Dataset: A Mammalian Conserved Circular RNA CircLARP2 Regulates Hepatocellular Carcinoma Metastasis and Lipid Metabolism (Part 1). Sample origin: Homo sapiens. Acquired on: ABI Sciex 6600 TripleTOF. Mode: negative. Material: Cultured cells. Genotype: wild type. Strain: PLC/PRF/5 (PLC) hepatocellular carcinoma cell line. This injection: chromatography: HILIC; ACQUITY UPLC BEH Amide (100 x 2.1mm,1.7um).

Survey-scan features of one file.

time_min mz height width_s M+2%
9.78 1530.0955 4.4e5 5 -
9.78 1621.1539 2.8e5 15 -
9.78 303.2338 1.8e5 10 -
9.80 1454.0280 7.6e5 7 44
9.80 904.5697 3.9e5 7 -
9.80 752.5265 2.6e5 9 -
9.80 1628.0847 1.6e5 4 -
9.80 281.2493 1.6e5 12 -
9.82 1404.0455 4.6e5 4 -
9.82 1504.0426 4.0e5 6 -
9.82 1558.1182 2.4e5 6 -
9.82 844.4692 2.4e5 8 -
9.82 1596.1493 1.6e5 13 -
9.83 1430.0290 6.7e5 7 -
9.83 1507.1011 4.9e5 7 -
9.83 1603.0900 2.6e5 5 -
9.83 1458.0545 2.0e5 5 -
9.83 1174.7686 1.8e5 4 -
9.85 1556.1079 3.7e5 8 -
9.85 1434.0570 3.3e5 8 -
9.85 714.1668 3.1e5 8 -
9.85 1432.0332 2.6e5 5 -
9.85 1584.1359 2.5e5 5 -
9.87 1481.0402 9.2e5 5 -
9.87 1221.7859 8.7e5 5 36
9.87 920.6349 4.8e5 5 -
9.87 1484.0755 4.0e5 8 59
9.87 1299.7825 3.6e5 8 -
9.87 955.5547 2.7e5 8 -
9.87 877.5763 1.7e5 6 -
9.88 1548.1132 8.0e5 10 49
9.88 930.5857 3.9e5 5 -
9.88 867.5979 3.1e5 9 -
9.88 1671.1507 1.5e5 8 -
9.90 821.5576 3.3e5 9 -
9.90 556.4958 1.7e5 5 -
9.92 1510.0903 7.4e5 6 -
9.92 1544.1286 3.8e5 5 -
9.92 1608.1527 2.2e5 4 -
9.93 1506.1079 8.5e5 8 -
9.93 1574.1400 7.7e5 7 59
9.93 820.5506 3.8e5 6 -
9.93 735.5148 3.0e5 4 -
9.93 1595.1451 2.8e5 15 -
9.93 1526.1173 2.8e5 6 -
9.93 1483.1118 2.4e5 6 -
9.95 858.5531 9.5e5 10 -
9.95 1530.0932 9.5e5 9 -
9.95 1556.1220 7.7e5 11 54
9.95 670.4842 3.0e5 6 -
9.95 684.5002 1.8e5 12 -
9.97 746.8730 7.7e5 6 -
9.97 1520.1156 3.0e5 6 -
9.99 1582.1405 6.1e5 9 -
9.99 1460.0733 5.5e5 11 -
9.99 1438.0670 4.7e5 6 -
9.99 1504.0785 4.3e5 9 -
9.99 1517.0190 3.7e5 6 -
9.99 1436.8661 3.5e5 7 -
9.99 676.4971 2.9e5 9 -
9.99 1515.0918 2.8e5 5 -
9.99 217.7818 2.3e5 14 -
9.99 824.5823 1.7e5 6 -
9.99 301.9307 1.4e5 8 -
10.00 746.1465 1.2e6 9 -
10.00 327.2341 5.1e5 8 -
10.00 876.4729 4.0e5 8 -
10.00 436.2845 3.7e5 8 -
10.00 1516.0145 2.4e5 6 -
10.00 1560.0664 2.2e5 8 -
10.01 777.5635 6.3e5 6 -
10.01 293.1767 1.7e5 15 -
10.03 1410.8518 3.8e5 5 -
10.03 233.1550 1.4e5 29 -
10.05 856.6016 1.1e6 14 -
10.05 1489.0572 8.0e5 6 -
10.05 1564.1202 6.2e5 7 31
10.05 1562.1413 3.4e5 9 -
10.05 1608.1567 2.0e5 14 -
10.06 875.5695 1.1e6 8 -
10.06 1488.0751 7.4e5 9 -
10.06 1464.0807 6.8e5 13 -
10.06 1547.0646 5.5e5 5 -
10.06 1601.1610 2.7e5 9 -
10.06 902.4901 2.4e5 7 -
10.06 1456.0754 1.7e5 7 -
10.08 866.5949 1.1e6 7 23
10.08 1544.1144 1.0e6 6 -
10.08 522.4909 9.0e5 7 -
10.08 248.9739 7.7e5 61 -
10.08 884.5685 7.4e5 9 -
10.08 726.5115 5.6e5 9 -
10.08 808.5154 5.4e5 16 -
10.08 1515.0710 5.3e5 7 -
10.08 1486.0895 3.2e5 9 -
10.08 1233.7870 1.7e5 4 -
10.08 550.4859 1.4e5 4 -
10.09 1490.1017 9.9e5 6 -
10.09 1588.1561 2.9e5 6 -
10.09 850.5595 1.4e5 13 -
10.11 1534.1459 7.1e5 9 -
10.11 1480.1375 5.4e5 6 -
10.11 1458.0945 4.8e5 7 -
10.11 892.6105 2.8e5 7 -
10.11 1478.1190 2.7e5 6 -
10.11 700.5757 2.5e5 7 -
10.11 834.5715 2.1e5 14 -
10.11 1460.0956 1.8e5 6 -
10.13 830.5512 7.1e5 11 -
10.13 800.5470 5.4e5 16 -
10.13 1533.1126 3.3e5 21 -
10.13 905.6637 2.8e5 5 -
10.13 857.6063 2.8e5 14 -
10.13 1559.1369 2.4e5 15 -
10.13 1580.1679 1.9e5 9 -
10.13 1137.7289 1.7e5 4 -
10.13 922.5831 1.7e5 14 -
10.13 1432.0787 1.3e5 8 -
10.14 734.5134 1.2e6 7 14
10.14 1462.8822 7.0e5 8 42
10.14 880.5692 4.1e5 6 -
10.14 1530.1535 4.0e5 7 -
10.14 1584.1542 3.0e5 16 36
10.14 1516.1091 2.8e5 6 -
10.14 1504.1334 2.6e5 6 79
10.14 1542.1236 2.4e5 18 -
10.14 1572.1548 2.0e5 8 -
10.14 1570.1452 1.1e5 7 -
10.16 552.5018 6.8e5 7 -
10.16 1050.6978 3.2e5 8 -
10.16 1484.1027 2.4e5 7 -
10.16 1554.1493 1.9e5 12 -
10.16 582.5124 1.2e5 13 -
10.17 598.5074 7.4e5 7 -
10.17 676.4948 5.9e5 7 -
10.17 1558.1466 3.4e5 7 -
10.17 1436.8666 2.4e5 6 -
10.17 1528.1341 1.2e5 6 -
10.20 1655.1465 3.5e5 5 57
10.20 1603.1300 1.6e5 11 -
10.20 689.5321 1.2e5 8 -
10.21 1605.1379 5.8e5 6 59
10.21 727.5496 5.5e5 10 -
10.21 1776.1438 4.6e5 5 46
10.21 888.0618 4.1e5 6 -
10.21 1681.1700 4.0e5 5 46
10.21 1556.1711 3.6e5 8 -
10.21 1017.5273 3.3e5 6 -
10.21 1629.1230 2.9e5 7 -
10.21 1653.0997 2.6e5 5 -
10.21 1582.1787 2.0e5 7 -
10.21 856.5629 1.6e5 6 -
10.23 832.5142 5.9e5 10 -
10.23 906.5845 5.4e5 7 -
10.23 231.9320 5.4e5 9 -
10.23 874.5998 3.8e5 8 -
10.23 1659.1492 2.5e5 7 -
10.24 798.5698 7.5e5 7 -
10.24 1259.8044 2.1e5 8 -
10.24 886.5615 1.7e5 11 -
10.24 1023.5452 1.6e5 5 -
10.26 808.6094 2.0e5 7 -
10.26 712.5757 1.6e5 6 -
10.26 594.5125 1.2e5 4 -
10.28 758.5832 5.6e5 6 -
10.28 1596.1605 2.3e5 9 -
10.29 958.5215 5.8e5 6 -
10.29 939.6000 5.7e5 7 -
10.29 946.5833 5.1e5 6 -
10.29 770.4993 3.6e5 7 -
10.29 687.5003 3.4e5 12 -
10.29 1464.0609 3.2e5 8 -
10.29 896.5640 2.8e5 7 -
10.29 1612.0829 2.4e5 5 -
10.29 858.4912 2.4e5 8 -
10.29 1488.0521 1.7e5 6 -
10.29 1390.0673 1.6e5 4 -
10.31 768.5541 1.2e6 10 -
10.31 1556.1081 7.4e5 5 60
10.31 1506.0928 6.6e5 6 -
10.31 852.4750 4.4e5 8 -
10.31 1520.1153 2.1e5 20 -
10.31 1546.1430 1.6e5 10 -
10.32 774.5704 9.7e5 5 -
10.32 740.4886 7.6e5 5 -
10.32 1440.0848 6.7e5 7 44
10.32 1426.0321 5.1e5 5 38
10.32 436.2845 3.9e5 8 -
10.32 1468.0147 3.7e5 5 -
10.32 736.5312 2.7e5 6 -
10.32 806.4760 1.7e5 6 -
10.32 822.5679 1.6e5 8 -
10.32 249.9784 1.1e5 13 -
10.34 750.5686 1.2e6 5 -
10.34 1466.1034 8.8e5 6 37
10.34 722.1621 8.6e5 7 -
10.34 722.8915 4.8e5 5 -
10.34 303.2339 4.8e5 7 -
10.34 722.8539 4.8e5 5 -
10.34 1532.1080 4.4e5 8 -
10.34 1582.1269 3.2e5 7 -
10.34 1465.0594 3.2e5 6 -
10.34 235.9265 2.8e5 30 -
10.34 690.5460 2.3e5 6 -
10.34 491.3611 1.8e5 12 -
10.34 418.2740 1.5e5 6 -
10.34 1417.0893 1.2e5 6 -
10.36 1422.0378 6.3e5 6 54
10.36 729.5659 6.1e5 20 -
10.36 1492.1114 4.8e5 8 61
10.36 1490.0807 3.1e5 9 -
10.36 253.2178 1.8e5 8 -
10.37 1452.0503 4.5e5 5 -
10.37 1559.1258 3.6e5 8 -
10.37 1478.0610 3.2e5 6 -
10.39 1498.0684 1.1e6 5 49
10.39 888.6155 4.6e5 6 -
10.39 748.1522 4.0e5 8 -
10.39 820.5893 3.3e5 8 -
10.39 748.8875 3.3e5 5 -
10.39 1584.1378 2.4e5 8 -
10.39 767.5090 1.9e5 6 -
10.39 710.5154 1.8e5 21 -
10.41 1479.1374 4.6e5 5 -
10.41 329.2499 1.2e5 5 -
10.42 846.5517 9.8e5 6 -
10.42 1512.1264 9.6e5 5 58
10.42 688.5311 8.4e5 6 -
10.42 838.5598 7.9e5 12 -
10.42 1597.1370 2.7e5 4 -
10.44 1432.0775 4.0e5 6 -
10.44 1549.1632 3.3e5 6 -
10.44 754.5747 2.7e5 8 -
10.44 1462.0879 2.7e5 4 -
10.44 891.5900 2.4e5 6 -
10.44 1521.1180 2.1e5 13 -
10.46 888.6491 4.8e5 5 -
10.46 1623.1494 4.4e5 5 -
10.47 1488.1049 5.7e5 5 -
10.47 801.6187 3.4e5 5 -
10.49 1572.1611 4.1e5 8 78
10.50 1534.1319 7.9e5 12 -
10.50 1632.1455 7.5e5 8 48
10.50 714.5483 5.8e5 7 -
10.52 913.5843 7.6e5 7 -
10.52 934.5384 5.8e5 10 -
10.52 582.5131 4.4e5 5 -
10.54 794.5518 7.1e5 13 -
10.54 807.0068 6.7e5 7 -
10.54 201.2716 4.1e5 7 -
10.56 750.5710 1.1e6 7 -
10.58 809.5950 7.1e5 10 -
10.59 1459.0959 7.7e5 8 -
10.60 800.5832 9.7e5 13 -
10.60 281.2491 7.5e5 12 -
10.60 1520.1065 5.1e5 4 -
10.62 217.7674 4.5e5 14 -
10.63 801.6175 7.5e5 5 -
10.63 1484.1083 7.0e5 5 -
10.63 1642.1987 4.5e5 7 -
10.63 1658.1647 3.7e5 12 -
10.65 786.5443 6.5e5 5 -
10.65 960.5532 4.6e5 14 -
10.65 1685.1805 2.8e5 12 -
10.66 832.0331 7.0e5 5 -
10.66 701.5160 6.9e5 10 -
10.66 858.5287 6.4e5 5 -
10.66 1667.2098 3.1e5 5 -
10.68 830.1824 6.4e5 6 -
10.68 1328.0554 5.5e5 5 -
10.68 907.6287 4.2e5 7 -
10.68 582.7693 2.6e5 6 -
10.69 1342.0930 4.6e5 5 -
10.69 868.6093 3.7e5 7 -
10.73 572.4841 7.1e5 7 -
10.73 716.5622 6.4e5 9 -
10.73 1560.1441 4.2e5 9 -
10.73 1522.1257 3.3e5 9 67
10.74 650.4993 4.7e5 6 -
10.76 1534.1250 9.5e5 10 55
10.76 901.5834 8.7e5 6 -
10.76 673.5035 3.8e5 7 -
10.76 1286.0416 3.5e5 5 -
10.76 206.9727 2.9e5 12 -
10.78 826.6009 6.5e5 11 -
10.78 816.5179 5.4e5 7 -
10.78 1578.1709 5.1e5 6 -
10.78 852.6139 4.5e5 8 -
10.78 1648.1968 4.3e5 6 72
10.78 1508.1099 3.8e5 6 97
10.78 742.5782 3.5e5 6 -
10.78 1580.1749 3.2e5 8 -
10.78 1622.1770 3.0e5 6 75
10.78 1586.1599 2.2e5 5 -
10.78 1588.1797 1.5e5 5 -
10.79 932.6419 5.8e5 7 -
10.79 930.5888 4.5e5 6 -
10.79 860.5672 3.7e5 6 -
10.79 1643.2063 3.2e5 8 -
10.79 850.6014 2.2e5 6 -
10.79 1496.1085 1.8e5 6 -
10.79 758.4965 1.7e5 5 -
10.81 796.5888 8.9e5 10 -
10.81 660.4992 7.7e5 7 -
10.81 888.6152 5.4e5 6 -
10.81 957.5721 5.2e5 5 -
10.81 1675.1815 4.0e5 5 36
10.81 924.5967 2.6e5 7 -
10.81 753.5639 2.4e5 8 -
10.81 1598.1755 1.7e5 5 -
10.83 1511.1243 3.2e5 8 -
10.83 1604.1911 3.1e5 11 -
10.83 789.6185 2.7e5 4 -
10.83 702.5467 1.6e5 5 -
10.84 754.5411 1.2e6 12 19
10.84 1466.0636 2.7e5 5 -
10.84 730.5395 2.2e5 11 -
10.84 760.5177 2.1e5 4 -
10.86 1464.1025 3.9e5 10 -
10.86 1607.1149 3.9e5 4 -
10.86 562.5219 3.0e5 6 -
10.86 754.5040 1.7e5 7 -
10.88 726.5918 6.4e5 6 -
10.88 1442.0616 4.6e5 8 -
10.88 1507.0739 3.2e5 6 -
10.88 255.2336 2.3e5 10 -
10.88 1513.1382 2.0e5 5 -
10.89 1490.1220 1.2e6 8 42
10.89 853.6489 1.2e6 7 -
10.89 846.4833 7.7e5 8 -
10.89 1456.0400 7.4e5 6 51
10.89 1537.1425 3.9e5 18 -
10.89 1626.9508 3.8e5 16 -
10.89 877.5824 3.1e5 10 -
10.89 1445.1273 3.0e5 4 -
10.89 760.5819 2.3e5 6 -
10.91 716.1857 1.1e6 7 -
10.91 1404.0445 4.6e5 5 -
10.91 716.1486 3.2e5 8 -
10.91 1469.0797 2.0e5 11 -
10.91 1531.1471 1.8e5 8 -
10.93 716.8873 8.8e5 12 -
10.93 281.2495 8.6e5 14 -
10.93 842.5919 4.8e5 7 -
10.93 1454.0630 3.6e5 6 -
10.93 1506.0742 3.2e5 11 -
10.94 1540.1359 6.1e5 5 -
10.94 1552.1347 4.5e5 6 87
10.94 1482.0586 3.2e5 6 -
10.94 1480.0842 2.3e5 6 -
10.96 766.1668 4.8e5 6 -
10.96 1508.0748 2.9e5 12 -
10.96 217.7643 2.9e5 12 -
10.96 1578.1508 2.6e5 7 -
10.97 890.6312 1.0e6 8 -
10.97 1528.1372 9.7e5 12 47
10.97 1516.1358 6.2e5 17 -
10.97 1560.1053 4.8e5 4 -
10.97 1468.0784 4.4e5 13 -
10.97 800.5839 4.1e5 9 -
10.97 1526.1215 3.2e5 6 -
10.97 878.5874 2.6e5 11 -
10.99 743.9101 5.1e5 5 -
10.99 907.6304 3.7e5 7 -
10.99 367.3593 2.8e5 7 -
10.99 896.4983 2.3e5 7 -
10.99 1493.0922 1.7e5 10 -
11.00 872.4982 5.8e5 7 -
11.00 1480.1350 3.4e5 4 -
11.00 1463.5048 2.3e5 7 -
11.02 860.5468 2.2e5 6 -
11.02 1477.0088 1.9e5 4 -
11.04 906.6273 5.7e5 9 -
11.05 1513.1407 3.5e5 10 -
11.05 1495.1076 2.8e5 4 -
11.05 1476.5080 2.8e5 5 -
11.05 1463.0020 2.1e5 4 -
11.07 1506.1527 9.5e5 6 -
11.07 880.6092 8.5e5 8 -
11.07 873.6733 8.3e5 7 -
11.07 1627.9546 3.8e5 6 -
11.08 1253.7583 9.8e5 6 33
11.08 788.1746 6.9e5 9 -
11.08 796.5879 6.5e5 10 -
11.08 1537.1552 4.7e5 5 -
11.08 827.6032 2.8e5 13 -
11.08 729.5098 2.5e5 7 -
11.08 842.6229 2.3e5 8 -
11.10 1600.1828 4.5e5 5 -
11.10 1582.1818 3.3e5 4 93
11.10 918.5413 3.1e5 6 -
11.10 847.6590 1.9e5 8 -
11.11 1558.1842 9.0e5 7 -
11.11 886.5819 5.4e5 10 -
11.11 1379.8456 4.1e5 7 -
11.11 1592.2048 3.2e5 14 -
11.11 1602.1883 3.0e5 6 -
11.11 1608.1964 2.4e5 10 -
11.13 1508.1651 9.1e5 10 -
11.13 704.5261 7.7e5 10 -
